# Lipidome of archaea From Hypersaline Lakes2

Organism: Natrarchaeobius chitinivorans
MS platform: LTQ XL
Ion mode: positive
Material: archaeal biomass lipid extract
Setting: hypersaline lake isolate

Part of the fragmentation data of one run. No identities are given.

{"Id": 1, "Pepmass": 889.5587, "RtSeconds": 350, "peaks": {"231.2033": 15, "233.2847": 84, "291.2386": 100, "349.2188": 88, "350.1320": 13, "407.1307": 98, "465.2590": 78, "483.3400": 18, "523.2529": 52, "541.4597": 24, "581.3279": 49, "599.3608": 20, "639.1732": 33, "657.5179": 14, "697.2845": 27, "755.5937": 11, "813.6804": 14, "831.5048": 13}}

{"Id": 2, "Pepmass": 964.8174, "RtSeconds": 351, "peaks": {"233.1098": 17, "291.1808": 17, "349.1503": 15, "407.2382": 13, "465.1337": 14, "523.2948": 13, "581.2083": 10, "639.3248": 10, "697.3265": 5, "947.5220": 100, "948.5384": 43}}

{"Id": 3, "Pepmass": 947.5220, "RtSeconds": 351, "peaks": {"231.1473": 31, "289.0788": 18, "291.1776": 73, "349.2518": 100, "406.6815": 18, "407.3379": 60, "408.1970": 12, "465.2255": 79, "523.1617": 63, "541.4981": 25, "581.1749": 51, "639.3318": 21, "640.4421": 16, "657.2443": 27, "697.3786": 32, "755.5325": 14, "871.5398": 13, "889.6550": 18}}

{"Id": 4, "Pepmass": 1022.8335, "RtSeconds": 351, "peaks": {"233.0688": 19, "291.1328": 22, "349.1760": 19, "407.2023": 18, "465.2366": 13, "483.4581": 6, "523.2018": 13, "581.3188": 13, "639.1960": 10, "697.2672": 8, "755.3453": 6, "1005.5244": 100, "1006.6214": 48}}

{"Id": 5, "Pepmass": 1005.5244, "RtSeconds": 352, "peaks": {"233.1909": 96, "291.2761": 100, "347.1636": 14, "349.2114": 53, "407.2266": 94, "465.2812": 65, "483.5575": 21, "523.4071": 30, "541.3801": 27, "581.3515": 47, "599.5739": 28, "639.3807": 16, "657.6693": 14, "697.3071": 42, "755.3575": 43, "813.3145": 30, "871.4057": 14, "947.5415": 17}}

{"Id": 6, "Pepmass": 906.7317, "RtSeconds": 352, "peaks": {"233.1658": 17, "291.1800": 15, "349.1606": 16, "407.1094": 14, "465.1952": 12, "523.1613": 9, "581.2699": 7, "639.2547": 6, "889.4650": 100, "890.4905": 44}}

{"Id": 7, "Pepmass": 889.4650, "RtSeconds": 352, "peaks": {"233.1600": 100, "291.1750": 81, "349.0646": 93, "407.2903": 64, "425.4208": 15, "465.1429": 89, "466.2134": 10, "483.4617": 16, "523.2859": 45, "541.3737": 13, "581.4215": 31, "599.3925": 15, "600.5867": 13, "639.2831": 21, "657.4453": 29, "697.5439": 16, "754.9618": 13, "813.2660": 27}}

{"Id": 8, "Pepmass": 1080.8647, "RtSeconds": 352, "peaks": {"233.2016": 10, "291.1737": 18, "349.1597": 15, "407.1901": 21, "465.1573": 12, "523.2538": 14, "581.2517": 10, "639.3961": 7, "657.4946": 5, "697.4120": 10, "755.2809": 6, "813.5375": 5, "1063.6239": 100, "1064.7166": 34}}

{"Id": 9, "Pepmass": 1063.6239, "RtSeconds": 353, "peaks": {"233.2707": 100, "291.2077": 78, "349.2394": 84, "350.3772": 25, "407.1873": 75, "425.4625": 23, "465.4531": 42, "523.2663": 82, "639.3069": 90, "697.1158": 26, "715.5614": 23, "754.6785": 54, "755.5408": 48, "774.3969": 23, "831.8775": 26, "872.3609": 22, "1005.2292": 35, "1045.5341": 22}}

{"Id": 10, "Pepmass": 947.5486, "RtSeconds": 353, "peaks": {"233.0822": 78, "291.3156": 100, "348.6828": 16, "349.3609": 57, "407.1219": 59, "408.2386": 13, "425.3489": 16, "465.2840": 42, "522.7281": 21, "523.4964": 48, "541.5186": 19, "581.4052": 62, "599.3592": 31, "639.4410": 33, "657.5134": 19, "697.4013": 36, "755.6286": 27, "871.2639": 23}}

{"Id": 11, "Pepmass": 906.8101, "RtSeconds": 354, "peaks": {"233.0532": 18, "291.2332": 15, "349.1443": 14, "407.2783": 15, "465.1798": 12, "523.1594": 9, "581.3145": 8, "889.5291": 100, "890.5650": 51}}

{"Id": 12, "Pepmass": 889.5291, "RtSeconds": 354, "peaks": {"231.1859": 18, "233.2646": 99, "291.2643": 100, "349.2608": 84, "407.1558": 82, "425.4781": 18, "465.2480": 86, "483.3811": 40, "522.6737": 14, "523.3327": 52, "524.2016": 15, "541.6059": 15, "581.2495": 65, "599.7245": 36, "639.5251": 35, "697.3887": 17, "773.5598": 17, "831.6373": 27}}

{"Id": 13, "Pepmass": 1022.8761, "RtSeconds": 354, "peaks": {"233.1326": 15, "291.1948": 19, "349.2087": 18, "407.1609": 14, "465.1940": 18, "523.0513": 11, "581.3409": 10, "639.2671": 9, "697.2573": 7, "755.3912": 5, "1005.5363": 100, "1006.5827": 37}}

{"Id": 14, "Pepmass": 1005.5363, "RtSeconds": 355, "peaks": {"233.1696": 87, "291.2713": 100, "349.1439": 42, "407.3592": 58, "465.3763": 51, "523.3054": 48, "541.5910": 76, "581.4039": 78, "599.3898": 21, "639.3854": 58, "657.7156": 19, "697.3990": 58, "715.6161": 35, "755.4545": 50, "813.3697": 36, "871.5371": 24, "929.5269": 19, "947.4019": 46}}

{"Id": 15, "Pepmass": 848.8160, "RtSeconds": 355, "peaks": {"175.0625": 6, "233.1983": 17, "291.1357": 14, "349.1918": 12, "407.1375": 13, "465.2584": 10, "483.4149": 4, "523.2252": 8, "581.3130": 6, "831.5437": 100, "832.5013": 34}}

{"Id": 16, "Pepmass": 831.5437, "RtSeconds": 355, "peaks": {"173.2017": 11, "175.0782": 46, "233.1781": 100, "291.1501": 94, "349.1584": 78, "407.2734": 82, "425.3136": 25, "465.2112": 85, "466.4535": 13, "483.4553": 34, "523.2923": 39, "541.3384": 32, "581.4526": 32, "599.4713": 16, "639.3969": 13, "657.4219": 17, "697.4404": 22, "773.5169": 30}}

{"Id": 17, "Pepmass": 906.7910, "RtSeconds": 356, "peaks": {"233.1527": 18, "291.2646": 18, "349.2604": 11, "407.2678": 15, "465.3063": 11, "523.2541": 11, "581.2993": 7, "639.1501": 5, "889.5537": 100, "890.5483": 38}}

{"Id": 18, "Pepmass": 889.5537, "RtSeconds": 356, "peaks": {"233.2220": 100, "291.2886": 89, "349.0275": 96, "407.2520": 92, "425.3873": 14, "465.1514": 83, "466.2988": 27, "483.4213": 21, "523.3134": 49, "541.3135": 20, "581.2620": 19, "599.3360": 36, "639.4474": 23, "657.4812": 28, "697.4263": 16, "755.1536": 24, "813.3942": 17, "871.2561": 12}}

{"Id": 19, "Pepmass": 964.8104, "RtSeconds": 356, "peaks": {"233.1858": 22, "291.2540": 13, "349.1445": 17, "407.2091": 15, "465.1638": 13, "523.3232": 11, "581.3063": 8, "639.2832": 8, "697.2893": 4, "947.4438": 100, "948.6415": 37}}

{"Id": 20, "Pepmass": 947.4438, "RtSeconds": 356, "peaks": {"233.1218": 100, "275.2354": 17, "291.2156": 88, "349.2512": 81, "407.3099": 75, "425.3325": 17, "465.1554": 61, "483.5041": 16, "523.3831": 68, "541.5043": 31, "581.3516": 50, "639.2755": 31, "697.4284": 31, "715.4001": 16, "755.6010": 36, "773.3311": 26, "889.6150": 32, "929.4849": 21}}

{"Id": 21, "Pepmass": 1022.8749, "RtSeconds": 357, "peaks": {"233.1943": 19, "291.2101": 21, "349.2179": 19, "407.1740": 20, "465.2253": 17, "523.1658": 14, "581.3439": 11, "639.3052": 12, "697.3613": 6, "755.2938": 6, "813.3226": 4, "1005.4985": 100, "1006.6475": 47}}

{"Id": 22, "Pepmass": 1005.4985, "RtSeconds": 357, "peaks": {"233.1381": 73, "291.3098": 45, "347.0721": 23, "349.1886": 88, "407.3934": 100, "465.1627": 65, "483.4439": 25, "523.4188": 71, "581.4059": 45, "599.2916": 28, "639.2220": 31, "657.1987": 33, "697.4105": 40, "715.4645": 18, "755.2050": 24, "773.4028": 19, "889.5564": 16, "947.5857": 47}}

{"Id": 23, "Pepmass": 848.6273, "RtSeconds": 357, "peaks": {"175.2035": 5, "233.0812": 16, "291.1887": 13, "349.1736": 11, "407.3134": 16, "465.2411": 10, "483.3749": 4, "523.1728": 8, "581.2974": 6, "831.4116": 100, "832.5598": 40}}

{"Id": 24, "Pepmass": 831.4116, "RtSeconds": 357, "peaks": {"175.1699": 37, "231.2258": 11, "233.2477": 100, "234.1564": 10, "291.2010": 76, "291.9634": 8, "349.1948": 91, "407.0910": 83, "465.2492": 69, "483.3865": 22, "523.2946": 57, "541.4339": 34, "581.3719": 27, "599.3818": 15, "639.3223": 21, "657.2932": 14, "697.4130": 18, "773.5186": 15}}

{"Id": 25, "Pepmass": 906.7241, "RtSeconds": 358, "peaks": {"233.1513": 16, "291.2574": 16, "349.1527": 16, "407.1113": 15, "465.2703": 14, "523.2161": 12, "541.4172": 4, "581.2781": 11, "639.2670": 6, "697.3488": 4, "889.5395": 100, "890.6362": 41}}

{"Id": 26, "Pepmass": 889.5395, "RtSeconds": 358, "peaks": {"233.1705": 100, "291.3311": 51, "347.1785": 13, "349.2064": 82, "407.1787": 60, "408.3564": 23, "465.3095": 83, "483.3800": 19, "523.2153": 67, "524.3042": 14, "541.3463": 32, "581.3480": 54, "599.5141": 18, "639.4218": 36, "657.4785": 23, "697.4190": 12, "715.5779": 11, "831.5098": 27}}

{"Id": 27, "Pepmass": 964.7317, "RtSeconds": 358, "peaks": {"233.1872": 18, "291.1562": 19, "349.1734": 17, "407.1756": 15, "465.1393": 15, "483.4241": 4, "523.4362": 12, "541.5184": 5, "581.2132": 10, "599.5248": 4, "639.3378": 9, "697.2667": 5, "947.5992": 100, "948.6829": 37}}

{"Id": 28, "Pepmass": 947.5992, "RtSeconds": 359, "peaks": {"231.1235": 18, "233.1256": 100, "291.1069": 86, "349.3005": 95, "407.1742": 92, "425.3704": 15, "465.3711": 84, "483.3740": 28, "523.3185": 45, "541.3092": 21, "581.4876": 60, "599.4763": 48, "639.2303": 33, "657.4072": 22, "697.3228": 25, "755.3047": 22, "813.2631": 16, "889.4700": 30}}

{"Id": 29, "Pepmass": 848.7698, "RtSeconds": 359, "peaks": {"175.1662": 7, "233.1073": 20, "291.1834": 17, "349.1319": 17, "407.2355": 15, "425.4020": 4, "465.2840": 13, "523.1508": 10, "581.2812": 7, "830.9311": 12, "831.5621": 100, "832.4852": 45}}

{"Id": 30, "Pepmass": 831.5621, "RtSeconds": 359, "peaks": {"175.1227": 38, "231.1652": 13, "233.2534": 100, "291.1130": 75, "349.2155": 67, "350.2515": 13, "407.1803": 58, "408.2062": 15, "425.4665": 16, "465.1662": 57, "466.4931": 15, "483.3715": 20, "523.2308": 41, "541.4117": 17, "581.3207": 38, "599.4986": 13, "639.4679": 14, "773.5439": 28}}

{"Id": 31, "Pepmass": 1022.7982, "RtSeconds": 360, "peaks": {"233.1156": 17, "291.1904": 17, "349.1498": 19, "407.2822": 18, "465.2176": 14, "523.2383": 10, "581.2556": 10, "639.2875": 7, "697.4301": 5, "755.3192": 7, "947.5515": 5, "1005.5999": 100, "1006.6275": 45}}

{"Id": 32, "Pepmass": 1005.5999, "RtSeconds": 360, "peaks": {"233.1174": 69, "291.2198": 78, "349.2031": 80, "407.1064": 68, "408.3575": 14, "425.4125": 14, "465.3026": 100, "523.2447": 48, "581.6031": 42, "599.5113": 33, "639.4103": 57, "657.1017": 29, "697.4614": 22, "698.5051": 16, "755.4525": 33, "871.3179": 30, "929.3495": 26, "947.6232": 47}}

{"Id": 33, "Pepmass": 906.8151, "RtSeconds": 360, "peaks": {"233.0658": 21, "291.1724": 18, "349.1951": 16, "407.1913": 17, "465.1915": 16, "523.2517": 11, "541.3343": 4, "581.2801": 9, "639.2516": 7, "889.5333": 100, "890.5494": 46}}

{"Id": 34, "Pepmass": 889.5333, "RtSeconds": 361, "peaks": {"233.1395": 100, "291.0375": 97, "349.2592": 87, "350.1230": 16, "407.1622": 68, "408.1917": 16, "425.4576": 23, "465.2855": 56, "483.3589": 18, "523.1608": 51, "541.5739": 22, "581.3126": 43, "599.4887": 21, "639.2391": 26, "657.4414": 21, "697.2067": 17, "831.5328": 25, "832.8981": 16}}

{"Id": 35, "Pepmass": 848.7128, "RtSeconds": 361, "peaks": {"175.0535": 7, "233.1622": 18, "291.1290": 14, "349.2098": 15, "407.1313": 13, "465.2103": 12, "483.3834": 5, "523.1968": 8, "541.4691": 4, "581.2425": 7, "831.5614": 100, "832.6068": 37}}

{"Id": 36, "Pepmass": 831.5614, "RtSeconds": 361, "peaks": {"175.1038": 40, "233.1297": 100, "291.2393": 70, "349.1432": 63, "367.4055": 14, "407.1419": 61, "425.4116": 12, "465.1732": 72, "483.5443": 25, "523.3096": 53, "541.4695": 25, "581.2922": 29, "582.3950": 12, "639.2866": 19, "657.6293": 10, "697.3061": 14, "773.4932": 21, "813.6598": 10}}

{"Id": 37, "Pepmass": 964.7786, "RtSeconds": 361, "peaks": {"233.1299": 19, "291.1190": 16, "349.1839": 18, "407.2440": 14, "425.3876": 4, "465.2057": 15, "483.3356": 4, "523.2619": 12, "581.2707": 10, "599.4696": 4, "639.4053": 8, "697.2449": 5, "947.5655": 100, "948.4987": 43}}

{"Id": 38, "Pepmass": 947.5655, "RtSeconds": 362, "peaks": {"233.1826": 58, "291.2172": 64, "349.3043": 100, "407.2247": 77, "425.3576": 17, "465.3602": 67, "466.4094": 29, "522.9636": 48, "523.5842": 39, "581.1541": 44, "599.2653": 37, "639.2664": 68, "657.5960": 34, "697.4099": 45, "755.5699": 27, "773.4943": 16, "813.3721": 17, "889.3525": 16}}

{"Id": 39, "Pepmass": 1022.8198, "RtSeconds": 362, "peaks": {"233.0778": 18, "291.1486": 20, "349.1836": 18, "407.1614": 19, "465.2645": 14, "523.1964": 18, "581.3038": 13, "639.2629": 9, "657.4514": 4, "697.1939": 8, "755.2695": 5, "1005.5058": 100, "1006.6001": 42}}

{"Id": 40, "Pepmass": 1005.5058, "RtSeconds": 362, "peaks": {"233.2315": 63, "291.2394": 87, "349.0849": 81, "367.3861": 21, "407.3210": 94, "465.0914": 50, "483.3848": 15, "523.1992": 100, "581.2662": 18, "639.4477": 26, "657.5183": 26, "697.4128": 30, "715.5864": 20, "755.4462": 21, "773.2325": 15, "831.5062": 19, "871.2109": 13, "947.6331": 39}}

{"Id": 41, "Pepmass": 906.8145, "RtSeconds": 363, "peaks": {"233.0988": 17, "291.1957": 18, "349.2117": 15, "407.2007": 14, "425.4341": 5, "465.2321": 14, "523.1688": 13, "541.5651": 4, "581.2990": 7, "639.2878": 5, "697.2649": 5, "889.4568": 100, "890.5859": 40}}

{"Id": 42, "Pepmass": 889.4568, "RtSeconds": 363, "peaks": {"231.1968": 14, "233.1282": 100, "291.2817": 88, "349.1733": 90, "407.1985": 74, "425.4000": 16, "465.1208": 75, "483.4194": 27, "522.7113": 12, "523.3547": 58, "541.4487": 19, "581.4060": 25, "599.4677": 13, "639.4881": 25, "657.3552": 11, "697.3257": 20, "715.4209": 20, "831.5046": 15}}

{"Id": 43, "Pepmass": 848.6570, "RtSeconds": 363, "peaks": {"175.2134": 7, "233.0907": 17, "291.2198": 17, "349.1298": 14, "407.1731": 13, "465.1406": 14, "523.2419": 10, "541.4890": 5, "581.2706": 8, "831.4801": 100, "832.4933": 38}}

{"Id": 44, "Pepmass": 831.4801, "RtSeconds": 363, "peaks": {"175.1393": 49, "231.2027": 14, "233.2626": 100, "291.1786": 77, "292.1824": 13, "349.1132": 83, "407.2358": 97, "425.5183": 17, "465.0655": 71, "483.3536": 26, "523.2274": 49, "541.4468": 23, "581.3182": 32, "599.7481": 15, "639.4698": 28, "697.3964": 19, "773.5285": 35, "813.5600": 13}}

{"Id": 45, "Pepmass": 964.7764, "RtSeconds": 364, "peaks": {"233.0971": 22, "291.2521": 21, "349.1292": 16, "407.1827": 19, "465.1603": 18, "523.1734": 12, "541.4573": 4, "581.2995": 11, "639.1880": 7, "697.2941": 6, "947.5781": 100, "948.5643": 36}}

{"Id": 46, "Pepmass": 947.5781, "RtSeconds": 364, "peaks": {"230.9768": 12, "233.2117": 71, "291.2082": 95, "349.1992": 90, "407.2883": 100, "465.1462": 54, "483.2957": 16, "522.6509": 20, "523.3756": 69, "541.4861": 26, "581.1691": 54, "599.5793": 42, "639.4767": 54, "657.6560": 32, "697.3589": 23, "755.4191": 18, "831.4570": 18, "889.4896": 44}}

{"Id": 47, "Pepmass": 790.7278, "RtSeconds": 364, "peaks": {"175.1861": 7, "233.0706": 15, "291.2267": 13, "349.1193": 14, "407.1981": 12, "465.2236": 9, "523.2836": 6, "773.4866": 100, "774.5797": 36}}

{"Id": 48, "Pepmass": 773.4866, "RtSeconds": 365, "peaks": {"175.0051": 40, "231.1662": 10, "233.1951": 87, "291.2481": 100, "309.3120": 9, "349.1638": 85, "350.2898": 9, "367.3381": 16, "407.1561": 53, "408.1615": 9, "425.4279": 24, "465.1295": 54, "483.5087": 22, "523.2224": 26, "541.5341": 31, "581.3025": 28, "599.5605": 19, "639.4538": 12}}

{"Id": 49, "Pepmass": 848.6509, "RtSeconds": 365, "peaks": {"175.0764": 7, "233.1240": 16, "291.2026": 15, "349.1768": 12, "407.1426": 12, "465.2916": 13, "483.3625": 5, "523.1470": 9, "541.4525": 5, "581.3504": 7, "831.5814": 100, "832.5424": 34}}

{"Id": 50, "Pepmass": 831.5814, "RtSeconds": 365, "peaks": {"175.0982": 41, "233.2392": 91, "291.1642": 100, "349.2266": 81, "407.1850": 78, "408.0506": 14, "425.4711": 38, "465.2450": 69, "483.4929": 26, "523.2651": 57, "541.4706": 55, "581.1054": 39, "599.6082": 27, "639.3046": 25, "657.4926": 18, "715.5288": 14, "773.4703": 18, "774.5801": 15}}

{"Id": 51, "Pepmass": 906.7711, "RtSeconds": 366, "peaks": {"233.1832": 20, "291.1401": 18, "349.0858": 15, "407.2928": 14, "465.1821": 15, "523.2583": 10, "541.4067": 4, "581.3367": 8, "639.3196": 7, "889.5474": 100, "890.5923": 42}}

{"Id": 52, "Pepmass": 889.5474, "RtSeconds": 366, "peaks": {"231.1660": 14, "233.1083": 100, "291.2350": 72, "349.1138": 74, "350.2156": 12, "367.4092": 17, "407.3178": 70, "425.3301": 17, "465.2698": 60, "523.1550": 74, "541.3359": 20, "581.4147": 40, "639.4666": 47, "640.4627": 14, "657.6265": 22, "697.4370": 19, "715.3867": 15, "831.5011": 22}}

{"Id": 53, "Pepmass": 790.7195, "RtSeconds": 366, "peaks": {"175.1247": 7, "233.1620": 14, "291.1791": 13, "349.1895": 13, "407.2764": 10, "465.1696": 9, "483.4363": 5, "523.2557": 6, "581.3558": 4, "773.4410": 100, "774.4650": 38}}

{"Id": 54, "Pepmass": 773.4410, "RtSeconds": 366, "peaks": {"175.1095": 77, "233.1165": 100, "291.0985": 87, "292.2575": 14, "309.3649": 16, "349.2560": 84, "367.3826": 25, "407.3117": 93, "425.3000": 32, "465.2466": 62, "483.5350": 41, "523.3256": 48, "541.4421": 23, "581.4249": 21, "599.6132": 21, "639.2635": 17, "715.4736": 24, "716.5504": 17}}

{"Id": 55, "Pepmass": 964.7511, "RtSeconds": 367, "peaks": {"233.1985": 17, "291.1070": 19, "349.1932": 17, "407.1595": 15, "465.2679": 15, "523.2285": 11, "581.2999": 10, "599.3837": 4, "639.4935": 8, "697.2986": 6, "947.6024": 100, "948.6695": 35}}

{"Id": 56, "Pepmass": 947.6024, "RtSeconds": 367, "peaks": {"231.0509": 17, "233.2235": 100, "291.1808": 89, "309.2875": 11, "349.1742": 59, "407.1771": 42, "425.3983": 15, "465.3725": 52, "483.2719": 15, "523.3006": 68, "541.3693": 23, "581.3870": 55, "599.4379": 38, "639.3094": 29, "640.3247": 12, "755.3478": 14, "889.3558": 42, "890.6181": 13}}

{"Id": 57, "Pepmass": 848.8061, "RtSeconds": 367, "peaks": {"175.1611": 7, "233.1497": 19, "291.1686": 16, "349.1460": 15, "407.2524": 15, "465.2233": 13, "523.2874": 10, "541.4396": 4, "581.2355": 5, "639.3193": 4, "831.4747": 100, "832.6284": 39}}

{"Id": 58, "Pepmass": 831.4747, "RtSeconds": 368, "peaks": {"175.1319": 37, "231.1338": 14, "233.0917": 100, "234.0594": 9, "291.0816": 62, "349.1275": 59, "407.2042": 69, "425.2477": 12, "465.0926": 55, "483.5666": 20, "523.2643": 49, "541.2990": 23, "581.6663": 23, "599.5904": 18, "639.4114": 14, "697.3943": 10, "715.4985": 13, "773.4104": 18}}

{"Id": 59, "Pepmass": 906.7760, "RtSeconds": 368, "peaks": {"233.1124": 17, "291.2484": 13, "349.1453": 14, "407.1926": 16, "465.2289": 14, "523.1780": 10, "581.2499": 9, "639.3677": 6, "889.6107": 100, "890.5949": 41}}

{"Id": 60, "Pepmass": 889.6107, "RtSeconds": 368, "peaks": {"231.0432": 11, "233.2265": 93, "291.3229": 77, "349.1257": 67, "407.2145": 100, "425.2744": 14, "465.1317": 46, "465.9466": 31, "483.4838": 18, "523.2149": 62, "541.3779": 31, "581.2233": 33, "599.5798": 12, "639.2581": 28, "697.4700": 21, "715.6080": 16, "813.2599": 16, "831.6262": 20}}

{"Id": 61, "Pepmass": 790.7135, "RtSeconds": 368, "peaks": {"175.1024": 9, "233.1469": 15, "291.2512": 11, "349.1628": 12, "407.2046": 12, "465.2053": 11, "523.1902": 8, "581.2473": 5, "773.4632": 100, "774.5500": 37}}

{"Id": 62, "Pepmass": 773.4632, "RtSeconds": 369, "peaks": {"175.2204": 76, "231.1515": 17, "233.2228": 100, "234.1561": 13, "291.1436": 83, "292.1855": 12, "349.2750": 87, "367.3916": 21, "407.1032": 76, "425.4710": 39, "465.3316": 80, "483.3201": 30, "523.2706": 44, "541.5478": 22, "581.3498": 28, "599.4478": 16, "639.3932": 15, "715.3292": 15}}

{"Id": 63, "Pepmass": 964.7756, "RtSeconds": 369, "peaks": {"233.1746": 18, "291.1808": 21, "349.0817": 18, "407.2788": 18, "408.3449": 4, "465.1766": 12, "523.4000": 10, "581.1845": 9, "599.5520": 4, "639.2841": 8, "697.2766": 6, "889.5346": 5, "946.9126": 5, "947.5395": 100, "948.5174": 42}}

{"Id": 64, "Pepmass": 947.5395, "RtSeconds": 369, "peaks": {"231.2032": 20, "233.1956": 100, "291.1663": 67, "349.2134": 86, "407.1830": 69, "425.5151": 15, "465.2914": 77, "483.4137": 24, "523.2503": 60, "541.5638": 23, "581.5804": 36, "599.5022": 29, "639.2546": 60, "657.5421": 41, "697.2181": 25, "755.5445": 22, "831.5395": 29, "889.6396": 34}}

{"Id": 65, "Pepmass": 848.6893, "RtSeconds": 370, "peaks": {"175.1760": 8, "233.1403": 17, "291.1693": 15, "349.2181": 12, "407.0970": 12, "465.2055": 13, "483.4984": 5, "523.1893": 8, "581.2684": 8, "831.5247": 100, "832.6257": 43}}

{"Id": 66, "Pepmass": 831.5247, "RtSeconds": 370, "peaks": {"175.1411": 47, "231.1115": 17, "233.2686": 100, "291.0704": 99, "349.3200": 80, "407.1281": 60, "425.4279": 21, "465.1813": 70, "466.3624": 11, "483.4377": 19, "523.2538": 61, "541.3588": 33, "580.8118": 14, "581.4514": 38, "599.3862": 22, "639.2832": 37, "773.4512": 19, "774.4808": 12}}

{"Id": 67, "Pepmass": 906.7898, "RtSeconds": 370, "peaks": {"233.1446": 20, "291.2574": 15, "349.1450": 17, "407.1807": 15, "465.1783": 14, "483.4571": 5, "523.2755": 10, "541.4479": 4, "581.3714": 8, "639.1879": 5, "889.4678": 100, "890.5588": 43}}

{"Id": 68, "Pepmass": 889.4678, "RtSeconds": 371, "peaks": {"231.1552": 19, "233.1462": 100, "291.2125": 75, "349.1019": 96, "407.1979": 78, "425.3209": 30, "465.2582": 69, "466.2772": 10, "483.3569": 26, "523.2543": 77, "541.2780": 22, "581.3569": 49, "599.3196": 15, "639.4755": 17, "657.5274": 21, "715.3452": 24, "773.6699": 10, "831.4399": 28}}

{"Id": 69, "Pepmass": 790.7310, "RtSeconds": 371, "peaks": {"175.1469": 8, "233.1459": 15, "291.2182": 12, "349.1739": 13, "407.2438": 10, "465.2152": 9, "483.4612": 4, "523.2210": 7, "581.3226": 4, "773.5366": 100, "774.5600": 31}}

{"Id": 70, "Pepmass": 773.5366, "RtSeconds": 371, "peaks": {"175.2283": 56, "233.1832": 100, "234.1113": 9, "291.2012": 76, "349.1682": 83, "367.4449": 22, "407.2321": 64, "408.3563": 10, "425.3925": 30, "465.2664": 75, "483.4499": 27, "523.1926": 45, "541.5233": 20, "581.4780": 26, "599.3903": 12, "639.2642": 19, "697.6474": 12, "715.5218": 20}}

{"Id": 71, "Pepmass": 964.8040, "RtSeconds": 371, "peaks": {"233.0739": 18, "291.2352": 19, "349.1266": 15, "407.1644": 17, "465.3433": 18, "523.1299": 12, "581.3165": 7, "639.3683": 6, "697.2852": 6, "889.5225": 4, "947.5786": 100, "948.5538": 39}}

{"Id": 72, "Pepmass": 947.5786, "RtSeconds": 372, "peaks": {"231.2326": 12, "233.2395": 73, "291.3501": 60, "349.1581": 69, "367.4471": 14, "407.2714": 100, "465.0801": 74, "483.3781": 21, "523.3298": 87, "581.3512": 40, "599.3358": 16, "639.3907": 37, "657.5545": 18, "697.1631": 26, "715.5783": 12, "755.5104": 21, "773.7868": 11, "889.5550": 28}}

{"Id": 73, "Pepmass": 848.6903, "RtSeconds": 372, "peaks": {"175.1534": 8, "233.1465": 16, "291.2149": 17, "349.2146": 13, "407.1035": 15, "465.2521": 13, "483.3837": 5, "523.1646": 10, "541.5018": 4, "581.4069": 7, "831.5861": 100, "832.5477": 36}}

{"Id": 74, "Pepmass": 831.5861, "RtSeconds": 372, "peaks": {"175.1184": 66, "233.1219": 100, "291.2084": 81, "349.0582": 91, "367.3295": 15, "407.2728": 84, "408.3348": 14, "425.4409": 26, "465.2125": 79, "466.4200": 15, "483.4786": 33, "523.2560": 64, "541.2991": 19, "581.2387": 31, "582.3574": 17, "599.5604": 19, "639.4697": 18, "773.5451": 29}}
